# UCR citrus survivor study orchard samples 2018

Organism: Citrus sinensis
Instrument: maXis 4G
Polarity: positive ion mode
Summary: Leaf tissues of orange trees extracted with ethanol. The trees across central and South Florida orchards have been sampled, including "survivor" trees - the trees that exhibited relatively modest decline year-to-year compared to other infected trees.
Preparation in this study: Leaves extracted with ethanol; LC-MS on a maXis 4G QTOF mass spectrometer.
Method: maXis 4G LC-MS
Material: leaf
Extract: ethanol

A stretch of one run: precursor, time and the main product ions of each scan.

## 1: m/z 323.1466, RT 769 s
(80.948;8)
(123.040;6)
(163.152;5)
(173.058;6)
(181.086;5)
(183.082;11)
(195.059;6)
(211.076;11)
(213.055;7)
(227.068;8)
(230.877;6)
(239.068;31)
(243.889;8)
(253.049;6)
(255.071;11)
(259.096;7)
(261.900;7)
(265.103;12)
(269.118;9)
(271.092;17)
(281.075;14)
(282.082;21)
(297.118;6)
(299.084;6)
(308.091;6)
(321.158;13)
(321.249;6)
(323.146;100)

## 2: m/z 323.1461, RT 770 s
(121.102;6)
(157.064;6)
(163.073;5)
(168.054;10)
(177.056;6)
(181.065;5)
(193.078;6)
(197.077;5)
(199.075;9)
(209.076;10)
(227.067;6)
(229.047;6)
(229.121;6)
(237.116;6)
(239.071;23)
(241.047;15)
(253.087;9)
(255.065;23)
(279.904;5)
(281.079;44)
(282.088;14)
(285.104;6)
(297.111;12)
(299.091;11)
(321.140;8)
(321.191;9)
(321.243;9)
(323.147;100)

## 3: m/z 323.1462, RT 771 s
(81.071;4)
(134.003;4)
(135.081;4)
(150.066;7)
(155.080;4)
(179.140;4)
(197.094;6)
(213.053;5)
(227.069;6)
(233.196;4)
(235.127;6)
(239.068;5)
(241.051;7)
(241.083;5)
(244.076;5)
(249.034;4)
(253.074;5)
(255.064;7)
(269.228;4)
(271.112;5)
(281.079;32)
(282.083;13)
(285.109;9)
(299.092;13)
(311.113;4)
(321.140;7)
(321.167;11)
(323.147;100)

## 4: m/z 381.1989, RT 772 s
(115.068;4)
(123.039;4)
(125.061;4)
(134.002;5)
(137.057;6)
(165.016;5)
(207.072;7)
(209.076;7)
(215.032;13)
(219.135;4)
(221.077;6)
(229.049;9)
(243.066;4)
(253.102;7)
(257.084;22)
(259.099;7)
(265.178;4)
(271.092;9)
(272.098;5)
(313.143;100)
(313.906;5)
(314.117;5)
(314.155;5)
(325.164;5)
(379.171;5)
(379.210;7)
(379.245;8)
(379.273;6)

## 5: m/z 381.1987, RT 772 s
(104.993;16)
(116.072;8)
(121.063;11)
(123.041;27)
(137.057;7)
(164.077;9)
(172.104;7)
(177.090;11)
(203.035;13)
(215.032;24)
(217.014;7)
(239.073;8)
(245.120;16)
(255.122;8)
(256.105;8)
(257.077;22)
(271.094;19)
(272.131;8)
(273.148;8)
(313.143;100)
(314.151;21)
(321.191;9)
(325.257;9)
(365.797;7)
(379.172;30)
(379.209;15)
(379.254;11)
(381.203;29)

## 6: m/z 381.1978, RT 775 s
(80.946;5)
(83.084;5)
(121.063;12)
(123.041;10)
(163.069;7)
(179.103;5)
(181.081;6)
(190.014;5)
(197.078;8)
(203.036;8)
(209.080;8)
(215.030;6)
(235.103;9)
(237.110;6)
(238.089;5)
(243.097;5)
(245.083;8)
(253.102;7)
(257.081;29)
(258.090;8)
(271.090;7)
(277.108;6)
(291.153;5)
(313.145;100)
(313.223;7)
(314.144;25)
(379.176;15)
(379.201;12)

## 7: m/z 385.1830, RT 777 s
(80.951;10)
(95.076;9)
(101.053;9)
(123.042;10)
(125.019;18)
(137.039;10)
(137.063;14)
(153.054;9)
(177.081;18)
(179.070;12)
(181.091;9)
(185.058;9)
(186.961;12)
(197.079;15)
(201.140;8)
(209.079;9)
(227.052;10)
(239.052;9)
(243.119;8)
(251.089;11)
(255.121;12)
(314.143;12)
(345.242;12)
(346.963;9)
(383.165;40)
(383.205;17)
(383.317;10)
(385.187;100)

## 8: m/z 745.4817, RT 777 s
(107.087;22)
(121.100;25)
(133.102;15)
(148.998;53)
(164.078;13)
(167.008;12)
(170.977;14)
(181.084;15)
(181.110;14)
(243.949;14)
(301.215;14)
(337.271;16)
(365.270;12)
(385.188;13)
(427.204;13)
(463.225;13)
(465.230;19)
(483.305;13)
(599.499;17)
(601.502;13)
(623.508;20)
(655.494;13)
(742.501;16)
(742.623;19)
(743.360;19)
(743.460;48)
(743.575;20)
(745.484;100)

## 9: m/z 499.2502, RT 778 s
(82.944;20)
(123.041;54)
(163.070;23)
(177.053;16)
(179.101;21)
(181.078;24)
(184.893;17)
(191.147;17)
(195.094;23)
(209.084;18)
(237.114;23)
(251.088;20)
(252.063;14)
(252.087;14)
(253.103;27)
(254.118;16)
(255.120;16)
(267.102;19)
(293.138;15)
(310.172;14)
(311.117;13)
(318.787;14)
(325.160;24)
(353.171;16)
(367.162;17)
(497.193;26)
(497.237;100)
(497.277;29)

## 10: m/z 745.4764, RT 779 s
(95.090;17)
(148.996;48)
(149.134;19)
(154.090;16)
(170.980;26)
(192.073;16)
(230.095;25)
(237.109;15)
(247.104;18)
(275.131;15)
(299.133;16)
(301.213;17)
(311.980;14)
(357.159;17)
(415.120;14)
(443.249;21)
(459.350;15)
(467.253;16)
(619.464;29)
(623.500;27)
(624.525;20)
(669.365;19)
(743.356;18)
(743.394;29)
(743.463;71)
(743.562;16)
(743.632;20)
(745.477;100)

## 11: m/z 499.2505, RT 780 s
(123.024;16)
(137.043;16)
(139.073;14)
(165.100;14)
(166.051;16)
(169.118;14)
(178.962;20)
(181.012;18)
(197.084;35)
(223.097;43)
(237.112;14)
(240.157;16)
(249.106;17)
(251.122;32)
(253.111;19)
(253.147;19)
(259.109;14)
(267.123;18)
(269.205;15)
(295.151;21)
(381.231;15)
(409.141;15)
(431.236;14)
(438.212;15)
(497.237;40)
(497.284;18)
(497.326;20)
(499.250;100)

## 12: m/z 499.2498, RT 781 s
(83.084;20)
(124.043;19)
(137.060;33)
(148.124;20)
(163.069;19)
(166.090;23)
(179.075;17)
(181.013;22)
(181.086;20)
(191.067;22)
(193.081;20)
(211.104;25)
(221.082;21)
(233.114;18)
(235.099;18)
(238.122;19)
(251.126;27)
(254.111;18)
(255.132;18)
(259.089;29)
(265.110;19)
(277.041;17)
(277.177;24)
(311.151;22)
(369.196;20)
(497.238;89)
(497.268;61)
(499.257;100)

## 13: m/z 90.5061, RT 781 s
(79.001;56)
(88.004;100)
(89.000;13)

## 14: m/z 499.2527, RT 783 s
(99.032;10)
(123.042;24)
(132.983;11)
(137.056;34)
(164.080;19)
(177.087;15)
(181.084;15)
(193.089;11)
(194.131;9)
(233.146;12)
(237.114;11)
(239.217;9)
(243.096;17)
(247.134;9)
(281.102;9)
(295.196;18)
(327.130;9)
(359.216;10)
(365.180;14)
(367.164;9)
(453.337;9)
(457.004;9)
(479.256;16)
(496.257;11)
(497.236;33)
(497.322;21)
(497.434;14)
(499.252;100)

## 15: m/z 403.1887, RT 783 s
(80.950;24)
(83.064;20)
(99.045;19)
(101.059;17)
(107.967;17)
(123.043;42)
(137.058;31)
(151.081;17)
(171.097;18)
(181.107;20)
(183.119;15)
(197.061;15)
(197.083;31)
(211.088;19)
(254.098;17)
(255.131;23)
(259.168;16)
(271.118;23)
(334.071;16)
(334.109;31)
(335.121;18)
(336.128;18)
(343.132;17)
(360.174;15)
(360.966;17)
(386.298;15)
(401.176;37)
(403.189;100)

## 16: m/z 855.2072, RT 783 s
(149.045;5)
(163.073;5)
(207.030;4)
(223.062;4)
(225.044;4)
(267.998;5)
(281.053;6)
(286.007;5)
(299.058;11)
(341.148;4)
(355.076;11)
(356.071;6)
(357.070;8)
(361.019;4)
(371.097;11)
(372.098;7)
(373.106;6)
(446.130;4)
(463.136;4)
(511.276;4)
(809.015;4)
(843.596;4)
(851.576;5)
(851.784;4)
(852.610;8)
(853.459;4)
(853.592;4)
(855.206;100)

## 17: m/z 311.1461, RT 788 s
(123.050;11)
(137.057;19)
(137.133;9)
(138.064;10)
(156.995;9)
(163.075;9)
(169.125;10)
(173.131;9)
(177.089;10)
(181.088;21)
(197.063;10)
(209.080;18)
(213.056;10)
(216.097;10)
(221.096;9)
(225.095;11)
(237.110;19)
(243.071;10)
(245.081;10)
(249.108;23)
(249.141;10)
(255.099;10)
(257.088;17)
(258.089;10)
(309.091;13)
(309.134;30)
(309.179;17)
(311.148;100)

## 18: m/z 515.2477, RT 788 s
(97.033;20)
(109.101;16)
(123.043;56)
(135.040;20)
(137.057;34)
(179.112;17)
(185.996;19)
(191.071;29)
(197.080;20)
(211.095;22)
(231.773;17)
(239.091;16)
(241.105;42)
(251.124;33)
(259.097;42)
(269.139;17)
(271.124;17)
(284.263;19)
(309.154;16)
(323.159;18)
(325.165;45)
(373.179;16)
(427.798;17)
(512.283;24)
(512.499;87)
(513.228;33)
(513.255;32)
(515.247;100)

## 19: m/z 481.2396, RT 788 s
(99.054;42)
(101.069;32)
(123.040;69)
(139.079;50)
(156.988;29)
(162.066;29)
(190.006;31)
(223.063;54)
(223.092;49)
(226.232;37)
(240.067;30)
(249.121;45)
(253.098;32)
(255.090;44)
(265.083;31)
(282.281;32)
(293.146;100)
(319.146;35)
(321.131;31)
(341.070;51)
(348.221;35)
(375.091;31)
(424.259;32)
(440.829;37)
(479.166;33)
(479.255;58)
(479.288;63)
(479.321;37)

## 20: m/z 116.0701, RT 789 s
(113.963;4)
(116.070;100)

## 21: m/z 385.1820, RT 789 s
(82.943;19)
(97.067;14)
(121.061;25)
(123.040;90)
(123.079;14)
(125.020;16)
(137.058;48)
(139.075;14)
(153.054;26)
(173.133;15)
(178.095;23)
(179.065;19)
(179.103;26)
(193.071;15)
(193.126;16)
(197.080;42)
(216.071;15)
(237.112;42)
(253.102;18)
(255.120;58)
(258.080;16)
(279.060;14)
(287.190;15)
(295.152;18)
(339.165;14)
(383.170;52)
(383.206;100)
(385.183;68)

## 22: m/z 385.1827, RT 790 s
(83.011;9)
(95.046;16)
(97.099;9)
(123.042;44)
(125.072;9)
(137.056;22)
(139.036;10)
(149.101;10)
(153.124;9)
(163.071;12)
(179.065;15)
(181.082;14)
(183.061;21)
(187.024;9)
(223.070;10)
(237.116;11)
(248.260;10)
(251.123;10)
(253.108;20)
(255.119;28)
(311.146;15)
(314.141;9)
(338.340;12)
(383.128;10)
(383.166;21)
(383.197;37)
(383.238;17)
(385.187;100)

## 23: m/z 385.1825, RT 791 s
(83.083;9)
(95.044;16)
(101.064;11)
(111.041;9)
(123.041;18)
(125.053;16)
(126.026;13)
(137.057;21)
(177.088;13)
(179.074;9)
(184.986;9)
(195.093;10)
(197.080;19)
(209.113;10)
(221.078;10)
(237.112;19)
(253.105;23)
(253.145;14)
(255.117;13)
(265.179;18)
(295.150;12)
(314.094;13)
(322.980;10)
(328.171;9)
(343.130;13)
(383.163;11)
(383.263;14)
(385.180;100)

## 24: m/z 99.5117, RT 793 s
(78.998;15)
(88.002;21)
(89.003;6)
(93.002;6)
(97.009;100)
(98.005;16)

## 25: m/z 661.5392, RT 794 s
(96.090;5)
(97.062;5)
(109.064;4)
(135.080;5)
(177.123;4)
(177.162;3)
(179.143;13)
(185.122;4)
(189.166;3)
(205.152;4)
(209.074;3)
(265.110;4)
(304.273;5)
(307.157;4)
(314.280;4)
(315.228;4)
(327.160;5)
(331.262;38)
(334.120;3)
(349.281;4)
(371.167;4)
(489.269;3)
(599.498;3)
(659.330;5)
(659.424;4)
(659.518;4)
(659.593;4)
(661.543;100)

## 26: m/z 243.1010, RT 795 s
(95.083;10)
(114.955;7)
(117.069;6)
(117.974;8)
(131.049;34)
(132.054;12)
(133.972;12)
(140.062;7)
(143.086;8)
(146.057;9)
(159.039;12)
(164.852;9)
(165.069;9)
(172.050;7)
(173.058;8)
(182.067;7)
(188.002;10)
(188.043;10)
(188.071;6)
(189.051;75)
(190.057;8)
(215.074;9)
(225.120;9)
(228.040;7)
(233.904;20)
(235.891;8)
(240.878;7)
(243.103;100)

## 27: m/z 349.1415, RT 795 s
(86.096;4)
(135.076;3)
(140.030;3)
(145.991;3)
(150.059;4)
(151.069;4)
(153.127;3)
(163.098;4)
(179.145;8)
(181.082;4)
(183.069;6)
(193.085;6)
(205.082;5)
(213.049;4)
(227.069;5)
(234.980;3)
(235.089;4)
(245.176;3)
(249.109;3)
(289.113;3)
(289.142;6)
(291.116;4)
(330.041;4)
(339.068;4)
(347.187;6)
(347.219;6)
(347.255;17)
(349.139;100)

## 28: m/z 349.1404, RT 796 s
(123.043;3)
(123.080;6)
(148.047;2)
(177.008;2)
(180.068;3)
(181.079;3)
(191.069;3)
(209.082;3)
(213.053;2)
(219.066;3)
(227.073;3)
(228.072;3)
(233.117;4)
(235.134;3)
(245.089;9)
(261.098;4)
(267.118;3)
(273.144;4)
(279.023;3)
(283.119;3)
(291.154;6)
(293.138;8)
(305.212;3)
(305.822;3)
(333.195;4)
(347.130;4)
(347.253;12)
(349.143;100)

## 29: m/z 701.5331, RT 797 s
(85.101;11)
(95.086;21)
(111.045;13)
(117.071;11)
(135.082;15)
(149.055;12)
(183.041;14)
(183.059;15)
(194.088;12)
(197.081;18)
(223.090;15)
(255.122;30)
(285.102;15)
(313.281;14)
(354.272;11)
(425.210;11)
(430.096;11)
(439.236;13)
(441.112;18)
(485.205;17)
(573.491;35)
(574.491;19)
(575.498;22)
(683.535;31)
(684.539;12)
(699.488;13)
(699.534;28)
(701.537;100)

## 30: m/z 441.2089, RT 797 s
(95.047;17)
(101.057;14)
(101.075;15)
(122.033;18)
(123.039;41)
(137.054;36)
(142.009;15)
(163.075;14)
(164.079;16)
(165.051;25)
(179.062;14)
(181.083;25)
(191.069;16)
(191.106;16)
(193.117;28)
(197.078;47)
(207.101;22)
(209.088;20)
(223.092;26)
(235.137;20)
(237.111;18)
(239.086;14)
(266.112;16)
(281.142;14)
(295.108;19)
(439.193;100)
(439.411;23)
(441.212;92)
